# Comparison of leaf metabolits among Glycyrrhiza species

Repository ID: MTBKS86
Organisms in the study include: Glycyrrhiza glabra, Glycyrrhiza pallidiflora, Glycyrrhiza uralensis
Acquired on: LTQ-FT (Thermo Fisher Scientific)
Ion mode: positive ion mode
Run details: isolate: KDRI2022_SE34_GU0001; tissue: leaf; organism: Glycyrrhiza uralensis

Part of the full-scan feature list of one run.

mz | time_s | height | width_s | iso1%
377.085 | 1449 | 1.6e4 | 9 | -
959.245 | 1449 | 1.6e4 | 10 | -
379.039 | 1451 | 2.4e4 | 9 | -
356.569 | 1453 | 3.0e4 | 10 | 40
1089.235 | 1453 | 3.0e4 | 9 | -
713.143 | 1454 | 7.4e4 | 8 | 38
735.102 | 1454 | 5.0e4 | 12 | 34
713.190 | 1454 | 2.6e4 | 8 | 32
356.580 | 1454 | 2.0e4 | 12 | 47
735.158 | 1454 | 1.6e4 | 13 | 32
1425.308 | 1456 | 4.5e4 | 8 | 55
732.131 | 1456 | 4.4e4 | 10 | 56
409.111 | 1456 | 4.1e4 | 11 | 18
735.126 | 1456 | 4.0e4 | 14 | 30
1447.292 | 1456 | 2.8e4 | 8 | 58
404.156 | 1456 | 2.7e4 | 9 | -
356.563 | 1456 | 2.3e4 | 12 | -
417.082 | 1456 | 2.2e4 | 10 | -
356.575 | 1456 | 2.1e4 | 12 | -
396.569 | 1456 | 1.8e4 | 11 | -
1091.216 | 1456 | 1.5e4 | 14 | 65
356.584 | 1457 | 1.6e4 | 13 | 61
616.224 | 1457 | 1.5e4 | 13 | 43
351.105 | 1461 | 3.5e4 | 12 | -
346.150 | 1461 | 2.2e4 | 9 | -
287.110 | 1462 | 4.3e4 | 11 | -
867.216 | 1462 | 2.6e4 | 17 | 48
411.151 | 1464 | 2.6e4 | 9 | -
786.341 | 1464 | 2.2e4 | 12 | -
406.196 | 1464 | 2.1e4 | 9 | -
411.169 | 1464 | 1.8e4 | 7 | -
406.213 | 1464 | 1.7e4 | 9 | -
713.144 | 1464 | 1.7e4 | 6 | -
767.238 | 1464 | 1.5e4 | 12 | 47
367.196 | 1465 | 3.6e4 | 6 | -
279.170 | 1465 | 1.9e4 | 9 | -
389.178 | 1467 | 9.3e4 | 7 | 16
379.064 | 1467 | 6.3e4 | 7 | 20
384.223 | 1468 | 7.9e4 | 11 | 25
745.254 | 1468 | 4.3e4 | 9 | 43
740.299 | 1468 | 3.0e4 | 9 | 41
236.184 | 1468 | 2.7e4 | 20 | -
755.370 | 1468 | 2.2e4 | 6 | 46
730.184 | 1468 | 2.0e4 | 9 | -
733.387 | 1468 | 1.9e4 | 6 | -
384.213 | 1468 | 1.6e4 | 11 | -
389.168 | 1468 | 1.5e4 | 9 | -
374.108 | 1469 | 6.4e4 | 17 | -
422.196 | 1469 | 6.1e4 | 9 | 17
779.202 | 1474 | 7.7e4 | 10 | 35
757.181 | 1474 | 5.7e4 | 10 | 26
757.205 | 1474 | 3.3e4 | 10 | 34
235.177 | 1476 | 5.3e4 | 235 | -
595.145 | 1476 | 4.1e4 | 16 | 35
378.025 | 1476 | 3.5e4 | 89 | -
609.256 | 1476 | 3.2e4 | 929 | 61
810.401 | 1476 | 2.7e4 | 53 | -
810.874 | 1476 | 2.6e4 | 187 | -
418.600 | 1476 | 2.5e4 | 9 | -
779.161 | 1476 | 2.2e4 | 9 | 28
609.271 | 1476 | 2.0e4 | 41 | -
379.100 | 1479 | 6.4e4 | 7 | -
612.193 | 1481 | 8.7e4 | 11 | 27
617.149 | 1481 | 7.4e4 | 11 | 36
420.180 | 1481 | 5.3e4 | 29 | -
393.080 | 1481 | 1.6e4 | 6 | -
375.148 | 1482 | 1.9e4 | 7 | -
379.039 | 1484 | 2.8e4 | 26 | -
1125.688 | 1484 | 1.7e4 | 38 | -
633.144 | 1485 | 5.1e4 | 10 | 24
307.093 | 1485 | 4.8e4 | 7 | -
374.135 | 1485 | 3.7e4 | 12 | -
515.210 | 1485 | 1.6e4 | 9 | -
371.098 | 1485 | 1.5e4 | 10 | -
730.257 | 1487 | 3.6e4 | 10 | -
735.212 | 1487 | 3.4e4 | 10 | -
379.090 | 1487 | 2.5e4 | 12 | 20
713.158 | 1488 | 7.1e4 | 11 | -
743.168 | 1488 | 2.1e4 | 11 | -
735.139 | 1488 | 1.7e4 | 11 | -
641.172 | 1488 | 1.7e4 | 7 | -
787.230 | 1488 | 1.6e4 | 7 | -
411.199 | 1489 | 2.5e4 | 10 | -
406.244 | 1491 | 2.0e4 | 10 | -
411.163 | 1492 | 3.5e4 | 10 | -
406.207 | 1492 | 3.0e4 | 9 | -
371.098 | 1492 | 2.1e4 | 10 | -
714.161 | 1492 | 2.1e4 | 13 | -
393.080 | 1494 | 3.3e4 | 14 | -
388.124 | 1494 | 3.1e4 | 16 | -
307.086 | 1495 | 2.6e4 | 21 | -
324.119 | 1495 | 2.3e4 | 19 | -
811.921 | 1495 | 1.8e4 | 7 | -
307.096 | 1495 | 1.6e4 | 20 | -
635.161 | 1497 | 2.0e4 | 13 | -
324.120 | 1498 | 1.7e4 | 7 | -
422.196 | 1499 | 6.1e4 | 9 | 19
329.075 | 1499 | 5.7e4 | 23 | -
578.228 | 1501 | 6.1e4 | 17 | -
378.025 | 1501 | 3.1e4 | 27 | -
579.150 | 1501 | 3.1e4 | 14 | 27
542.170 | 1501 | 2.2e4 | 9 | -
329.157 | 1501 | 1.6e4 | 6 | -
271.188 | 1502 | 2.3e4 | 31 | -
378.031 | 1502 | 1.8e4 | 55 | -
813.211 | 1502 | 1.6e4 | 11 | -
567.172 | 1504 | 3.2e4 | 14 | 26
589.154 | 1504 | 1.7e4 | 11 | -
787.231 | 1505 | 4.3e4 | 9 | 28
311.995 | 1507 | 2.0e4 | 106 | -
380.033 | 1508 | 7.7e4 | 66 | -
579.231 | 1508 | 1.8e4 | 16 | -
717.249 | 1509 | 4.3e4 | 13 | 32
712.294 | 1509 | 3.3e4 | 13 | 43
236.184 | 1509 | 3.0e4 | 34 | -
473.134 | 1509 | 2.0e4 | 13 | -
794.383 | 1511 | 9.7e4 | 10 | 48
411.151 | 1511 | 7.4e4 | 13 | 13
227.128 | 1511 | 6.7e4 | 7 | -
406.196 | 1511 | 6.7e4 | 11 | 17
411.169 | 1511 | 3.2e4 | 13 | 21
794.339 | 1511 | 2.7e4 | 7 | 31
408.155 | 1511 | 2.7e4 | 8 | -
617.162 | 1511 | 2.4e4 | 14 | 29
799.294 | 1511 | 2.1e4 | 10 | 57
997.457 | 1511 | 2.1e4 | 8 | -
794.367 | 1511 | 2.0e4 | 11 | -
227.124 | 1511 | 1.7e4 | 11 | -
420.168 | 1511 | 1.6e4 | 10 | -
641.172 | 1511 | 1.5e4 | 11 | -
815.303 | 1512 | 6.3e4 | 10 | 31
1021.289 | 1512 | 2.5e4 | 10 | 63
602.242 | 1512 | 2.1e4 | 7 | -
298.083 | 1512 | 2.0e4 | 13 | -
1005.255 | 1512 | 1.9e4 | 8 | 48
389.181 | 1514 | 5.8e4 | 11 | 29
297.572 | 1514 | 4.2e4 | 8 | 45
577.156 | 1514 | 3.9e4 | 14 | 30
297.574 | 1514 | 3.4e4 | 10 | 55
777.356 | 1514 | 3.0e4 | 7 | -
614.141 | 1515 | 5.8e4 | 13 | 71
596.156 | 1515 | 5.6e4 | 10 | 23
297.577 | 1515 | 5.2e4 | 10 | -
227.128 | 1515 | 4.7e4 | 13 | -
297.586 | 1515 | 4.0e4 | 8 | 60
298.078 | 1515 | 3.3e4 | 10 | -
923.237 | 1515 | 3.1e4 | 16 | 44
297.581 | 1515 | 2.8e4 | 11 | -
511.147 | 1515 | 2.2e4 | 11 | 86
457.114 | 1515 | 1.6e4 | 6 | -
761.252 | 1516 | 6.4e4 | 11 | 37
358.087 | 1516 | 2.9e4 | 16 | 42
1203.443 | 1516 | 1.5e4 | 17 | -
388.124 | 1519 | 3.4e4 | 10 | -
788.393 | 1519 | 3.2e4 | 9 | 34
793.349 | 1519 | 2.5e4 | 9 | -
346.150 | 1519 | 2.3e4 | 10 | -
359.749 | 1519 | 1.6e4 | 18 | -
987.241 | 1519 | 1.6e4 | 16 | -
999.335 | 1521 | 6.9e4 | 9 | 42
491.213 | 1521 | 4.0e4 | 10 | -
508.152 | 1521 | 3.5e4 | 10 | -
378.025 | 1521 | 3.4e4 | 17 | -
706.305 | 1521 | 2.9e4 | 10 | -
681.167 | 1521 | 2.8e4 | 26 | -
711.260 | 1521 | 2.6e4 | 9 | -
733.291 | 1521 | 2.4e4 | 9 | -
376.034 | 1521 | 1.8e4 | 17 | -
380.022 | 1521 | 1.7e4 | 593 | -
999.266 | 1521 | 1.7e4 | 9 | -
721.161 | 1521 | 1.5e4 | 20 | -
383.192 | 1522 | 6.8e4 | 10 | -
400.207 | 1522 | 6.8e4 | 9 | 18
765.377 | 1522 | 5.2e4 | 9 | -
513.195 | 1522 | 4.4e4 | 7 | -
787.317 | 1522 | 4.2e4 | 7 | 42
782.362 | 1522 | 3.9e4 | 7 | 32
508.240 | 1522 | 3.9e4 | 10 | -
405.179 | 1522 | 3.7e4 | 10 | -
787.343 | 1522 | 3.5e4 | 6 | 35
402.165 | 1522 | 3.1e4 | 7 | -
782.388 | 1522 | 2.6e4 | 6 | -
813.210 | 1522 | 2.1e4 | 6 | -
991.467 | 1522 | 1.9e4 | 7 | -
1118.726 | 1522 | 1.8e4 | 111 | -
351.105 | 1522 | 1.7e4 | 10 | -
775.265 | 1524 | 7.4e4 | 10 | 29
770.310 | 1524 | 6.2e4 | 9 | -
405.162 | 1524 | 4.4e4 | 9 | -
791.260 | 1524 | 3.0e4 | 9 | -
609.183 | 1524 | 2.2e4 | 9 | 43
467.144 | 1524 | 1.7e4 | 12 | -
405.166 | 1524 | 1.6e4 | 12 | -
388.124 | 1525 | 5.0e4 | 9 | -
409.074 | 1525 | 3.4e4 | 7 | -
786.305 | 1525 | 2.5e4 | 13 | -
393.080 | 1526 | 4.3e4 | 13 | -
371.098 | 1526 | 3.6e4 | 13 | -
387.093 | 1526 | 2.8e4 | 9 | -
409.075 | 1528 | 4.3e4 | 13 | -
404.119 | 1528 | 2.4e4 | 30 | -
581.141 | 1532 | 4.5e4 | 6 | -
377.042 | 1534 | 3.7e4 | 27 | -
351.079 | 1534 | 3.4e4 | 11 | 35
379.039 | 1535 | 2.9e4 | 7 | -
236.185 | 1535 | 2.7e4 | 9 | -
290.576 | 1535 | 2.4e4 | 14 | -
989.220 | 1535 | 1.7e4 | 16 | 34
290.579 | 1535 | 1.6e4 | 14 | -
1161.297 | 1537 | 4.0e4 | 10 | 54
603.108 | 1537 | 4.0e4 | 14 | 23
600.124 | 1537 | 3.2e4 | 11 | 79
290.569 | 1537 | 2.0e4 | 11 | -
1183.278 | 1538 | 4.1e4 | 11 | 46
665.104 | 1538 | 2.3e4 | 11 | 19
603.123 | 1539 | 1.5e4 | 14 | -
404.155 | 1541 | 2.3e4 | 7 | -
469.132 | 1542 | 2.7e4 | 10 | -
409.074 | 1542 | 2.7e4 | 7 | -
464.177 | 1542 | 2.6e4 | 10 | -
406.244 | 1542 | 1.7e4 | 10 | -
411.199 | 1542 | 1.6e4 | 9 | -
697.162 | 1545 | 4.6e4 | 10 | 36
510.255 | 1545 | 3.3e4 | 10 | 23
515.210 | 1545 | 3.0e4 | 10 | -
379.039 | 1545 | 2.7e4 | 10 | -
409.111 | 1545 | 2.4e4 | 14 | -
719.144 | 1545 | 1.7e4 | 11 | -
379.100 | 1548 | 3.7e4 | 10 | 20
705.165 | 1548 | 2.3e4 | 14 | -
374.145 | 1548 | 1.7e4 | 10 | -
497.200 | 1552 | 5.3e4 | 6 | -
683.183 | 1552 | 3.3e4 | 14 | 27
376.028 | 1554 | 3.6e4 | 121 | -
378.025 | 1554 | 3.6e4 | 68 | -
545.200 | 1554 | 1.9e4 | 10 | -
465.174 | 1555 | 6.6e4 | 11 | 26
460.218 | 1557 | 7.2e4 | 11 | 23
705.238 | 1557 | 6.5e4 | 10 | 35
700.282 | 1557 | 4.5e4 | 11 | 48
665.172 | 1558 | 2.0e4 | 10 | -
413.179 | 1558 | 1.9e4 | 9 | -
377.042 | 1559 | 3.5e4 | 23 | -
439.197 | 1559 | 2.9e4 | 11 | 24
409.184 | 1559 | 2.1e4 | 10 | -
404.228 | 1559 | 2.1e4 | 10 | -
497.183 | 1559 | 2.1e4 | 12 | -
587.138 | 1559 | 1.8e4 | 16 | -
408.223 | 1559 | 1.7e4 | 10 | -
535.203 | 1559 | 1.6e4 | 10 | -
387.202 | 1559 | 1.6e4 | 9 | -
492.228 | 1561 | 2.0e4 | 10 | 27
309.999 | 1562 | 2.5e4 | 9 | -
378.031 | 1564 | 1.6e4 | 22 | -
565.156 | 1565 | 9.5e4 | 16 | 19
352.161 | 1565 | 6.6e4 | 13 | 13
357.115 | 1565 | 5.0e4 | 9 | 14
236.185 | 1567 | 1.9e4 | 9 | -
357.116 | 1568 | 5.2e4 | 12 | 13
713.158 | 1568 | 2.0e4 | 22 | -
473.106 | 1571 | 8.0e4 | 12 | 18
468.151 | 1571 | 3.6e4 | 12 | 14
1169.263 | 1571 | 2.2e4 | 9 | 55
1393.321 | 1571 | 2.2e4 | 9 | 62
289.071 | 1571 | 1.8e4 | 9 | -
593.117 | 1571 | 1.7e4 | 9 | -
451.124 | 1573 | 8.9e4 | 12 | 22
697.179 | 1573 | 7.9e4 | 12 | 35
719.109 | 1573 | 6.2e4 | 12 | 25
716.136 | 1573 | 3.6e4 | 9 | 82
409.085 | 1573 | 2.8e4 | 9 | 41
388.571 | 1573 | 2.5e4 | 8 | 33
348.572 | 1573 | 2.2e4 | 8 | -
1415.302 | 1573 | 1.6e4 | 9 | 65
719.163 | 1574 | 2.4e4 | 14 | 28
719.129 | 1574 | 2.0e4 | 14 | -
236.184 | 1577 | 3.0e4 | 52 | -
683.183 | 1577 | 2.5e4 | 18 | 29
423.090 | 1577 | 2.1e4 | 17 | -
705.165 | 1577 | 2.1e4 | 17 | 39
311.995 | 1577 | 1.9e4 | 27 | -
371.207 | 1577 | 1.7e4 | 11 | -
700.209 | 1579 | 1.5e4 | 15 | -
380.032 | 1582 | 7.3e4 | 17 | 17
271.188 | 1582 | 2.5e4 | 17 | -
609.271 | 1582 | 1.8e4 | 7 | -
575.174 | 1583 | 1.9e4 | 10 | -
705.238 | 1585 | 1.8e4 | 9 | 43
700.283 | 1585 | 1.8e4 | 9 | 39
377.042 | 1588 | 3.7e4 | 42 | -
597.182 | 1588 | 2.5e4 | 10 | -
619.164 | 1588 | 2.3e4 | 10 | 32
614.209 | 1588 | 1.9e4 | 12 | 35
788.248 | 1588 | 1.7e4 | 16 | 33
810.401 | 1589 | 2.5e4 | 119 | -
380.033 | 1592 | 7.8e4 | 30 | -
271.189 | 1592 | 2.0e4 | 6 | -
702.298 | 1593 | 3.0e4 | 9 | 28
707.254 | 1593 | 2.4e4 | 10 | 31
271.188 | 1598 | 2.6e4 | 24 | -
282.572 | 1599 | 2.0e4 | 9 | -
311.995 | 1599 | 1.9e4 | 32 | -
282.580 | 1599 | 1.7e4 | 9 | -
282.578 | 1602 | 1.9e4 | 10 | -
609.271 | 1603 | 1.8e4 | 32 | -
727.137 | 1603 | 1.7e4 | 10 | 31
727.173 | 1605 | 9.0e4 | 11 | 31
388.124 | 1605 | 7.3e4 | 14 | 13
393.080 | 1605 | 4.0e4 | 16 | -
749.155 | 1605 | 2.3e4 | 11 | 48
470.166 | 1606 | 2.0e4 | 16 | -
773.215 | 1609 | 2.9e4 | 7 | 36
271.188 | 1609 | 2.1e4 | 7 | -
867.216 | 1611 | 3.8e4 | 17 | 59
423.090 | 1611 | 1.7e4 | 13 | -
473.106 | 1613 | 3.0e4 | 10 | -
345.116 | 1613 | 2.8e4 | 8 | -
811.921 | 1613 | 1.6e4 | 26 | -
451.125 | 1613 | 1.6e4 | 9 | -
575.174 | 1615 | 1.5e4 | 13 | -
345.116 | 1616 | 3.8e4 | 9 | -
309.998 | 1616 | 3.2e4 | 9 | -
340.160 | 1618 | 3.8e4 | 13 | -
799.159 | 1619 | 3.7e4 | 11 | 57
821.141 | 1619 | 1.7e4 | 9 | -
380.033 | 1620 | 5.8e4 | 8 | 17
656.293 | 1620 | 4.9e4 | 9 | -
661.248 | 1623 | 2.8e4 | 11 | -
492.208 | 1623 | 2.4e4 | 8 | -
497.164 | 1624 | 2.8e4 | 11 | -
271.188 | 1624 | 2.5e4 | 23 | -
309.998 | 1625 | 3.8e4 | 18 | -
235.183 | 1625 | 2.0e4 | 9 | -
378.025 | 1628 | 3.5e4 | 45 | -
343.082 | 1631 | 5.0e4 | 21 | -
1173.433 | 1631 | 2.6e4 | 21 | 86
587.114 | 1632 | 8.0e4 | 19 | 25
1151.199 | 1632 | 2.6e4 | 16 | 65
584.106 | 1632 | 2.4e4 | 15 | -
1149.783 | 1632 | 1.6e4 | 5 | -
866.707 | 1634 | 8.0e4 | 14 | 58
866.656 | 1634 | 2.2e4 | 12 | -
293.562 | 1634 | 1.6e4 | 15 | -
282.568 | 1635 | 8.9e4 | 15 | 19
282.570 | 1635 | 7.5e4 | 15 | 51
529.135 | 1635 | 3.1e4 | 11 | -
427.103 | 1635 | 1.7e4 | 12 | -
566.119 | 1636 | 5.8e4 | 5 | -
377.042 | 1636 | 3.9e4 | 18 | -
283.070 | 1636 | 3.4e4 | 8 | -
866.188 | 1636 | 2.2e4 | 12 | 83
456.213 | 1636 | 2.1e4 | 12 | -
283.078 | 1636 | 1.7e4 | 12 | -
283.083 | 1636 | 1.6e4 | 11 | -
445.114 | 1636 | 1.5e4 | 8 | -
308.002 | 1638 | 5.1e4 | 12 | -
1148.280 | 1638 | 4.8e4 | 11 | 96
866.154 | 1638 | 2.4e4 | 15 | -
584.607 | 1638 | 1.9e4 | 14 | -
547.124 | 1638 | 1.7e4 | 12 | -
866.205 | 1639 | 8.8e4 | 15 | 52
249.206 | 1639 | 1.6e4 | 21 | -
609.272 | 1641 | 1.9e4 | 38 | -
271.188 | 1643 | 2.2e4 | 7 | -
649.109 | 1645 | 2.2e4 | 8 | 40
343.583 | 1645 | 2.0e4 | 6 | -
533.127 | 1645 | 1.8e4 | 8 | -
331.103 | 1646 | 3.2e4 | 7 | -
691.150 | 1646 | 1.6e4 | 32 | -
463.124 | 1646 | 1.5e4 | 8 | -
271.189 | 1648 | 2.1e4 | 10 | -
979.309 | 1648 | 1.6e4 | 13 | 61
503.117 | 1650 | 3.3e4 | 11 | -
481.135 | 1650 | 2.2e4 | 9 | -
319.082 | 1650 | 2.0e4 | 10 | -
651.157 | 1650 | 1.9e4 | 18 | 46
376.028 | 1652 | 3.7e4 | 127 | -
271.188 | 1652 | 2.7e4 | 13 | -
410.191 | 1652 | 1.9e4 | 13 | -
410.208 | 1652 | 1.7e4 | 10 | -
393.165 | 1652 | 1.6e4 | 13 | -
415.146 | 1652 | 1.6e4 | 11 | -
378.025 | 1653 | 2.9e4 | 20 | -
236.184 | 1653 | 2.5e4 | 19 | -
681.156 | 1655 | 4.8e4 | 10 | 29
649.139 | 1655 | 4.3e4 | 10 | 39
311.995 | 1655 | 1.8e4 | 34 | -
703.150 | 1656 | 8.1e4 | 12 | 27
681.136 | 1656 | 6.7e4 | 12 | 27
395.192 | 1656 | 2.6e4 | 13 | -
417.174 | 1658 | 9.0e4 | 12 | 15
412.206 | 1658 | 2.2e4 | 12 | -
308.001 | 1659 | 5.7e4 | 100 | -
378.025 | 1659 | 3.1e4 | 18 | -
355.094 | 1660 | 3.1e4 | 10 | -
653.173 | 1660 | 1.6e4 | 17 | -
337.090 | 1662 | 7.6e4 | 10 | -
332.134 | 1662 | 2.1e4 | 10 | -
265.144 | 1663 | 2.3e4 | 7 | -
271.188 | 1665 | 2.4e4 | 7 | -
